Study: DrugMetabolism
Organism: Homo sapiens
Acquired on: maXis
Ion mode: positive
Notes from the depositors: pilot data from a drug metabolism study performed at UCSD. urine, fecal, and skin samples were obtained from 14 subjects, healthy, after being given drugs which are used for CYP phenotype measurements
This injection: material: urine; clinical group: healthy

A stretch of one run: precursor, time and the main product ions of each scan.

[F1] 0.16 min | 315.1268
[105.0279,1053]
[120.0845,742]
[149.0574,10000]
[149.1072,407]
[150.0567,1722]
[154.9458,718]
[221.0786,646]
[255.0242,550]
[268.9680,502]
[273.9071,765]
[275.0000,598]
[291.8969,550]
[292.9145,909]

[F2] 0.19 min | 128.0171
[84.9581,1146]
[86.9288,406]
[86.9522,668]
[88.9514,597]
[101.0173,1409]
[106.9611,382]
[110.0028,573]
[111.0115,477]
[115.0204,787]
[118.0388,2029]
[119.0294,2124]
[128.0177,10000]

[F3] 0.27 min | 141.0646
[81.0487,356]
[95.0594,1283]
[96.0772,292]
[98.0252,432]
[107.0275,1131]
[119.0351,851]
[123.0497,3267]
[131.9728,254]
[141.0646,10000]

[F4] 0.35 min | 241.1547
[83.0486,389]
[111.0477,402]
[120.0082,268]
[138.0812,443]
[144.9287,322]
[159.9942,349]
[165.0603,617]
[174.9800,241]
[182.0747,576]
[186.0414,335]
[188.9232,215]
[194.0270,375]
[196.0470,295]
[196.0901,845]
[205.0702,228]
[211.9407,603]
[222.0985,630]
[226.9837,282]
[241.1556,10000]

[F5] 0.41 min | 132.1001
[86.0936,10000]
[87.0979,1151]
[88.0080,684]
[122.0162,450]
[132.0997,4695]

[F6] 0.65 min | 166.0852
[120.0784,10000]
[149.0598,580]
[166.0855,5269]

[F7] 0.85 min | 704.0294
[318.8461,523]
[337.1079,565]
[352.8244,460]
[389.9102,523]
[550.7654,481]
[558.8354,607]
[584.7119,460]
[644.0065,10000]
[645.0047,2949]
[657.7515,523]

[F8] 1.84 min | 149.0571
[84.9570,518]
[97.9866,842]
[105.0291,777]
[116.9731,712]
[149.0586,10000]

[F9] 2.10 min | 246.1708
[85.0257,1422]
[93.0651,450]
[164.9941,758]
[187.0912,1066]
[194.9509,545]
[201.1070,450]
[202.9501,806]
[246.1724,10000]

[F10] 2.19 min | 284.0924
[91.0509,8037]
[101.0703,1875]
[123.0540,1964]
[139.0702,1697]
[147.0720,2053]
[154.9419,2233]
[159.0344,1517]
[166.0502,10000]
[167.9982,1517]
[181.0032,2233]
[185.0186,2678]
[203.0584,2500]
[206.0520,2411]
[221.0420,4731]
[225.0676,1786]
[230.0416,1875]
[236.0649,4822]
[259.0811,3840]
[267.1620,1517]
[270.0673,6431]
[274.8799,1786]
[277.0844,3750]
[278.0847,2856]

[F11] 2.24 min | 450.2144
[113.9989,414]
[141.0171,853]
[186.0368,620]
[196.9771,517]
[201.1202,672]
[204.8549,775]
[208.0441,1137]
[215.1104,569]
[216.9197,750]
[227.0565,723]
[232.8756,594]
[274.1786,5093]
[344.8828,414]
[393.1098,646]
[395.8396,646]
[404.9123,414]
[407.0739,465]
[415.9663,465]
[437.8703,491]
[450.2164,10000]

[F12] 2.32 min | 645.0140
[287.0835,2500]
[337.1068,4852]
[350.8288,2353]
[350.9436,2353]
[376.8725,4266]
[382.8543,3089]
[395.1838,4411]
[466.9124,2648]
[508.5648,4118]
[508.8138,2941]
[518.3405,2941]
[524.6946,2793]
[524.7759,2353]
[526.0491,4852]
[529.8103,2500]
[548.6948,3677]
[556.7533,2500]
[561.7947,2353]
[568.9790,3236]
[585.8873,2941]
[586.8705,2500]
[591.5740,3677]
[594.2458,2941]
[608.4235,2353]
[631.0013,2500]
[645.0074,10000]

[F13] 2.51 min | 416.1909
[99.9842,480]
[114.0201,505]
[170.0589,657]
[222.1523,1692]
[223.1648,884]
[224.1486,404]
[236.8632,657]
[236.9383,480]
[238.2872,808]
[239.8665,808]
[240.1141,1035]
[240.1594,10000]
[241.1594,1061]
[242.1589,959]
[253.0321,657]
[272.9178,555]
[295.0646,480]
[298.9512,480]
[320.9167,682]
[330.8737,505]
[332.0071,581]
[334.9542,631]
[351.0038,657]
[376.8730,530]
[384.8421,555]
[387.0777,757]
[389.8528,909]
[397.0662,682]

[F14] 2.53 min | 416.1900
[142.9489,555]
[176.1438,621]
[209.9912,719]
[222.1437,1046]
[240.1551,10000]
[241.0897,817]
[271.0447,751]
[281.9698,817]
[288.1285,555]
[294.0537,817]
[306.1622,817]
[306.8239,621]
[313.0708,1340]
[321.1384,719]
[329.6703,948]
[338.1383,719]
[346.8019,621]
[349.0474,555]
[351.0144,1013]
[355.8793,523]
[369.1482,654]
[373.0511,686]
[380.7807,523]
[391.1542,817]
[396.8238,654]
[400.1141,1013]
[416.1899,719]

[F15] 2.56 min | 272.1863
[85.0249,1022]
[111.0804,378]
[164.9262,378]
[168.9456,356]
[174.0875,444]
[181.9571,711]
[197.0376,378]
[210.9730,444]
[213.1130,1111]
[215.1157,511]
[225.0696,578]
[226.9928,800]
[230.9603,645]
[248.9870,733]
[251.0421,467]
[272.1884,10000]

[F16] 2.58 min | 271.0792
[152.9301,539]
[167.0088,485]
[177.9443,701]
[217.0750,701]
[226.0087,593]
[226.0717,647]
[237.9415,1024]
[254.0720,647]
[271.0812,10000]

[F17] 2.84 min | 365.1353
[86.0864,398]
[108.0773,398]
[120.0789,359]
[150.0603,339]
[150.0854,2769]
[152.0899,2830]
[166.0857,856]
[167.0733,578]
[168.0472,538]
[168.1051,916]
[182.0498,657]
[184.1000,1913]
[185.1020,378]
[198.0376,856]
[214.0514,996]
[215.0577,757]
[216.0504,339]
[223.0245,378]
[257.0952,378]
[265.9096,578]
[303.9937,498]
[308.2325,359]
[309.2245,498]
[316.1435,319]
[342.8437,418]
[363.0711,339]
[363.1437,339]
[365.1357,10000]

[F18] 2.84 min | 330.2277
[85.0250,3239]
[93.0648,1080]
[120.0807,1250]
[126.1162,1420]
[133.0851,1364]
[148.0679,1136]
[149.0594,10000]
[157.0463,3068]
[157.0726,2102]
[213.1592,966]
[230.1393,909]
[243.0662,966]
[253.1393,909]
[257.0951,1250]
[258.1319,1875]
[272.1487,1080]
[277.1363,1704]
[282.1171,1990]
[283.1369,2330]
[284.9460,966]
[287.0376,909]
[298.1580,3751]
[299.0715,1250]
[306.9882,1023]
[314.0934,909]
[316.1080,4033]
[324.0712,966]
[328.2113,3863]

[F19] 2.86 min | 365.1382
[150.0912,1532]
[151.0994,896]
[152.0858,607]
[167.1016,723]
[168.0986,665]
[169.1048,607]
[184.0910,607]
[225.0451,549]
[242.9063,838]
[251.1069,462]
[278.0881,1329]
[293.0337,1098]
[298.9930,665]
[300.9239,462]
[303.1232,693]
[306.8132,578]
[309.8936,520]
[310.7960,520]
[325.0528,549]
[326.1058,867]
[347.3263,607]
[362.9225,665]
[363.0724,462]
[363.1550,607]
[365.1384,10000]

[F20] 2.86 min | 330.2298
[85.0223,6582]
[142.1281,10000]
[149.0541,8426]
[151.0840,7635]
[155.0838,5266]
[212.0757,6319]
[218.9847,6319]
[219.1348,5528]
[227.1778,9217]
[229.9428,6582]
[244.0606,7901]
[246.0266,4475]
[253.1475,4213]
[269.9391,7106]
[270.8717,4475]
[270.9256,4738]
[271.0625,7106]
[272.1432,7373]
[273.1161,5266]
[294.1346,8160]
[304.9401,5791]
[313.1662,4475]
[315.0702,5266]
[316.0980,6582]

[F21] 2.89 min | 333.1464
[120.0825,963]
[137.0672,551]
[149.0575,3350]
[150.0872,1238]
[151.0978,963]
[152.0877,1055]
[154.0806,803]
[157.0240,573]
[166.0321,688]
[182.0600,3325]
[189.1292,436]
[210.9044,642]
[225.1482,619]
[249.0705,665]
[250.9373,665]
[258.1341,504]
[260.9217,596]
[267.1509,665]
[275.0845,459]
[276.0881,551]
[283.1344,482]
[300.1635,573]
[301.0491,734]
[315.1955,459]
[330.3902,619]
[331.1297,8853]
[331.2081,573]
[333.1463,10000]

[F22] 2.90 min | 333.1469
[93.0658,560]
[144.9939,482]
[149.0602,1371]
[150.0641,734]
[150.0940,1120]
[151.0949,984]
[152.0885,927]
[155.1046,676]
[157.0468,637]
[165.0531,502]
[168.0792,405]
[182.0621,2664]
[184.0599,618]
[187.1159,502]
[272.1552,695]
[273.1549,482]
[285.0356,618]
[285.0909,425]
[289.1335,598]
[300.1668,1023]
[301.1603,425]
[315.9101,830]
[321.7805,676]
[331.0813,482]
[331.1298,7837]
[331.1937,792]
[331.2365,1177]
[333.1458,10000]

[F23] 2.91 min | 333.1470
[149.0575,2732]
[180.0494,601]
[182.0632,811]
[230.9701,455]
[300.1689,428]
[331.0824,410]
[331.1304,10000]
[331.2079,883]
[333.1447,2859]

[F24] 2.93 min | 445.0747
[130.1525,447]
[149.0803,499]
[151.0648,447]
[151.0986,1394]
[152.0906,671]
[165.0947,447]
[182.0626,10000]
[183.0674,930]
[184.0487,430]
[189.1715,602]
[217.1490,568]
[236.1786,723]
[253.1841,706]
[282.8427,447]
[285.1319,844]
[299.1737,878]
[300.1647,1670]
[354.1753,568]
[364.1044,413]
[365.1150,4683]
[366.1221,1205]
[367.1206,688]
[368.0683,430]

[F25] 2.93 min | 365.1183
[141.1246,4445]
[142.9428,4445]
[152.0907,10000]
[198.9501,7221]
[219.0867,6390]
[261.9906,5831]
[285.2164,10000]
[296.2129,5555]
[301.2298,6663]
[302.1655,5276]
[306.9409,4721]
[317.1895,5276]
[319.1706,8052]
[321.0251,5831]
[325.1308,7221]
[331.2274,5555]

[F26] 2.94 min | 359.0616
[124.0279,319]
[163.0715,379]
[164.0764,425]
[165.0921,379]
[182.1365,577]
[183.0619,243]
[211.0794,288]
[221.0646,395]
[222.0705,455]
[233.0174,470]
[239.0745,410]
[255.0428,516]
[258.8927,288]
[273.0572,349]
[275.0560,258]
[288.0650,410]
[296.9348,364]
[297.0433,395]
[315.0446,258]
[328.9470,379]
[333.1219,258]
[334.9498,486]
[339.9882,273]
[344.9266,395]
[348.6981,273]
[348.9957,455]
[359.0592,10000]

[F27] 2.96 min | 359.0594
[99.9778,398]
[105.0311,676]
[115.0323,537]
[163.0762,855]
[180.0400,557]
[197.1705,596]
[200.1229,417]
[205.1190,596]
[212.0952,437]
[215.9537,696]
[226.9597,437]
[239.0642,378]
[259.0241,398]
[273.0475,358]
[274.0086,417]
[274.0543,557]
[276.9720,497]
[278.1770,358]
[284.0999,437]
[287.0050,815]
[288.0609,517]
[298.9846,636]
[315.0707,1849]
[318.0091,398]
[333.0659,497]
[351.0141,437]
[357.1616,358]
[359.0598,10000]

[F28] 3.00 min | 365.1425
[150.0898,10000]
[152.0936,4687]
[153.0923,2967]
[166.9454,2500]
[201.1651,3124]
[223.0743,2967]
[237.1600,2967]
[244.8865,2656]
[247.9468,3124]
[301.1759,4531]
[322.0806,2967]
[329.2257,6716]
[332.1955,3280]
[359.9449,3124]
[363.1953,2967]

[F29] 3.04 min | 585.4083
[214.1285,493]
[275.1880,665]
[275.2214,10000]
[276.2227,2512]
[305.9035,493]
[337.1146,591]
[343.1579,714]
[343.2019,566]
[375.9779,419]
[384.8556,443]
[389.1011,468]
[421.8506,640]
[422.9867,616]
[460.9131,542]
[476.0105,517]
[484.1605,493]
[485.9861,419]
[488.9218,665]
[489.2365,493]
[505.5946,640]
[514.8604,566]
[519.0200,911]
[525.0020,739]
[529.1337,493]
[545.0152,714]
[546.9625,468]
[558.0189,1108]

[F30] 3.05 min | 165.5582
[77.0283,1812]
[84.9545,2598]
[102.9650,2047]
[112.0313,1812]
[124.0850,1812]
[125.0577,4094]
[126.0622,10000]
[134.1672,3228]
[148.0762,3779]
[159.0552,1497]

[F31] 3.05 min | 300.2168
[85.0254,1984]
[111.1120,537]
[139.1117,1033]
[165.9893,517]
[171.0657,517]
[241.1372,2479]
[245.9586,392]
[289.2345,909]
[300.2199,10000]

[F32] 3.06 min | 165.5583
[100.0517,1608]
[108.0541,1608]
[111.0760,2678]
[125.0585,10000]
[125.9793,5269]
[126.0531,2053]
[135.0393,2322]
[144.0488,2500]
[144.0670,1697]
[145.0753,1964]
[147.0272,2590]
[157.0462,3303]
[163.9686,1428]
[164.0192,2233]

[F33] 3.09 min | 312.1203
[85.0235,1032]
[93.0643,469]
[121.0992,413]
[122.1034,488]
[133.0987,375]
[144.0956,432]
[149.0617,1163]
[149.0826,582]
[177.9498,619]
[183.1343,488]
[194.0951,469]
[202.1069,488]
[210.9419,657]
[213.0791,469]
[219.1322,338]
[232.9903,413]
[235.1216,319]
[251.1372,676]
[252.1369,356]
[270.0881,713]
[273.0464,375]
[277.1421,432]
[278.1508,488]
[281.0890,507]
[292.0312,413]
[293.2126,375]
[310.2011,6475]
[312.1200,10000]

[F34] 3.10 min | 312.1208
[85.0253,1885]
[121.1007,679]
[149.0592,1864]
[149.0946,1013]
[167.1031,405]
[229.0627,507]
[251.1292,1418]
[252.1215,415]
[310.2016,10000]
[312.1220,5166]

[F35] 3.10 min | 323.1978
[95.0412,601]
[145.0193,548]
[173.1017,809]
[198.9500,652]
[213.1270,966]
[227.1428,1749]
[234.8896,679]
[243.0927,470]
[275.8845,627]
[287.2270,444]
[289.1364,548]
[293.0999,418]
[298.8846,757]
[321.1690,418]
[323.1981,10000]

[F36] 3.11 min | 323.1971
[177.0049,559]
[185.0954,794]
[189.0208,559]
[199.1160,1265]
[205.0185,647]
[210.0980,500]
[210.9112,559]
[213.1308,765]
[227.1426,1177]
[258.0561,500]
[263.0379,529]
[277.9874,618]
[280.9182,1030]
[287.2222,529]
[294.9638,647]
[298.9011,471]
[299.9880,588]
[306.9109,883]
[321.2158,706]
[323.1988,10000]

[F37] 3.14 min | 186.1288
[77.0022,619]
[84.9553,554]
[116.9499,619]
[121.0653,749]
[127.0930,2639]
[128.0960,749]
[134.9761,945]
[136.9502,912]
[143.9542,521]
[144.9887,1433]
[145.0986,1205]
[145.9256,684]
[149.0047,554]
[159.9702,1302]
[161.0929,717]
[163.1138,10000]
[167.0669,554]
[181.1230,1271]
[181.9540,586]
[186.1306,2117]

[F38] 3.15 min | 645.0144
[160.9621,1769]
[164.9160,2035]
[295.1323,3981]
[315.1248,1858]
[337.0963,1416]
[399.0196,1592]
[413.4471,2919]
[441.3068,2565]
[452.4506,2123]
[462.8429,1858]
[464.2829,1681]
[471.1488,1592]
[490.3879,1946]
[511.0211,1858]
[526.1765,2300]
[530.9459,1416]
[542.7647,1592]
[546.0049,2743]
[565.0126,1504]
[566.5715,2035]
[585.0358,1681]
[600.8911,2300]
[601.2381,1416]
[601.8852,1592]
[602.0161,1416]
[645.0186,10000]

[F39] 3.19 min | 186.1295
[75.0208,717]
[84.9565,478]
[105.9333,687]
[113.9683,537]
[127.0907,3999]
[128.0896,508]
[129.0271,1194]
[145.1031,2537]
[161.9458,746]
[162.9663,597]
[162.9986,717]
[163.1120,10000]
[165.1098,925]
[181.1219,1702]

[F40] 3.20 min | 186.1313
[75.0221,1049]
[95.0097,605]
[102.9677,403]
[107.0487,524]
[111.0450,565]
[113.0222,625]
[117.9666,504]
[127.0933,2178]
[128.0925,464]
[128.9462,443]
[136.0516,706]
[143.0779,544]
[143.9919,605]
[144.9854,443]
[145.0987,2983]
[146.0994,464]
[150.0684,625]
[153.0856,605]
[163.1140,10000]
[164.1138,1754]
[181.0152,726]
[181.1270,2299]

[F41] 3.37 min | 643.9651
[115.9779,3751]
[337.0954,5624]
[347.0461,2126]
[349.9194,3124]
[351.0196,4000]
[398.8303,2376]
[417.8746,2126]
[418.9443,3000]
[432.8265,3000]
[447.8799,3751]
[466.7858,2126]
[476.7664,3876]
[501.0308,2624]
[507.1687,3251]
[514.4452,3500]
[515.0585,3500]
[521.3436,2376]
[525.0264,2126]
[536.9486,2251]
[542.8462,2500]
[549.9987,3500]
[563.0166,3500]
[564.1304,2126]
[583.9733,2624]
[600.1910,3000]
[600.9876,3376]
[623.9657,2751]
[641.0087,10000]

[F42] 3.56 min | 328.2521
[85.0249,3818]
[111.0858,574]
[125.0170,375]
[175.0245,706]
[216.9769,618]
[259.2154,442]
[265.1123,640]
[267.0192,442]
[268.1246,574]
[269.1749,706]
[273.1070,508]
[276.1078,574]
[308.0163,552]
[328.2473,10000]

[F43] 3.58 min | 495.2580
[187.0980,489]
[255.2101,538]
[273.2182,1100]
[274.2293,709]
[294.8759,489]
[298.2522,440]
[302.2267,611]
[319.2244,10000]
[320.2368,1345]
[330.0242,611]
[337.0978,660]
[338.1184,416]
[348.8964,513]
[390.9938,416]
[391.9530,831]
[408.8761,660]
[434.9176,489]
[451.0471,513]
[467.5674,880]
[493.1681,464]

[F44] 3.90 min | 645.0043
[83.0202,3157]
[99.9883,3949]
[172.9586,3421]
[258.8591,2369]
[282.9080,3027]
[304.9860,4739]
[338.1076,4344]
[393.0568,2369]
[394.9417,3027]
[395.0058,2764]
[420.7690,2896]
[421.0909,2764]
[425.0629,2632]
[431.2314,3555]
[442.9944,2237]
[484.8300,3027]
[504.9951,2632]
[526.7518,2764]
[527.0036,2764]
[534.7432,2632]
[534.7878,2764]
[556.7084,2764]
[570.8597,2369]
[609.0032,2632]
[619.1669,2500]
[622.0773,3421]
[629.0332,2632]
[645.0120,10000]

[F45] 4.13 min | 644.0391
[83.0142,10000]
[108.0474,6944]
[173.0005,4723]
[210.0675,6944]
[234.0804,6389]
[235.0345,5555]
[337.1006,7221]
[444.7936,5555]
[469.1946,5555]
[472.7812,5832]
[513.0391,5277]
[513.8361,9445]
[524.7380,5277]
[525.0429,5832]
[530.9850,7499]
[543.9981,8053]
[544.3312,6112]
[552.8354,4723]
[560.0402,4445]
[560.4263,5277]
[583.0549,6389]
[586.8447,5277]
[602.9424,5555]
[602.9809,5555]
[622.4556,8053]
[624.1561,9168]
[630.3546,9723]
[639.1204,4723]

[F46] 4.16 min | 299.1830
[159.0180,486]
[212.9451,464]
[230.9236,464]
[237.0592,353]
[255.1973,353]
[276.9473,817]
[280.8811,508]
[295.0277,442]
[299.1846,10000]

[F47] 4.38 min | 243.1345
[176.9726,684]
[209.9262,706]
[214.0760,397]
[243.1348,10000]

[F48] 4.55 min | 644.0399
[171.1068,8125]
[175.1279,6251]
[222.0320,5000]
[460.8338,8125]
[466.9971,10000]
[481.7103,5313]
[485.1800,9687]
[486.3000,5313]
[520.6820,5313]
[526.7594,5313]
[538.9727,5000]
[543.8148,7191]
[556.1788,5000]
[577.3375,8125]
[578.0140,5627]
[607.5525,5627]
[617.9372,5627]
[640.9952,7499]

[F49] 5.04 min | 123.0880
[81.9338,5557]
[83.0598,4443]
[123.0907,10000]

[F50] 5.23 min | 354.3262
[93.0254,671]
[113.0761,2347]
[131.0872,1403]
[215.1053,518]
[241.1033,579]
[243.8963,518]
[253.2864,823]
[267.2449,640]
[308.9165,671]
[310.8928,640]
[313.2977,2317]
[314.3035,1372]
[315.2927,488]
[330.8839,488]
[331.3062,10000]
[332.3124,1647]
[354.3220,6709]

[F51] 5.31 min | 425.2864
[117.9611,962]
[188.0844,1100]
[237.0125,653]
[245.8783,859]
[311.1241,550]
[329.8469,1340]
[345.0227,894]
[345.1945,790]
[350.2622,790]
[365.1230,721]
[380.8790,619]
[423.2197,756]
[425.2905,10000]
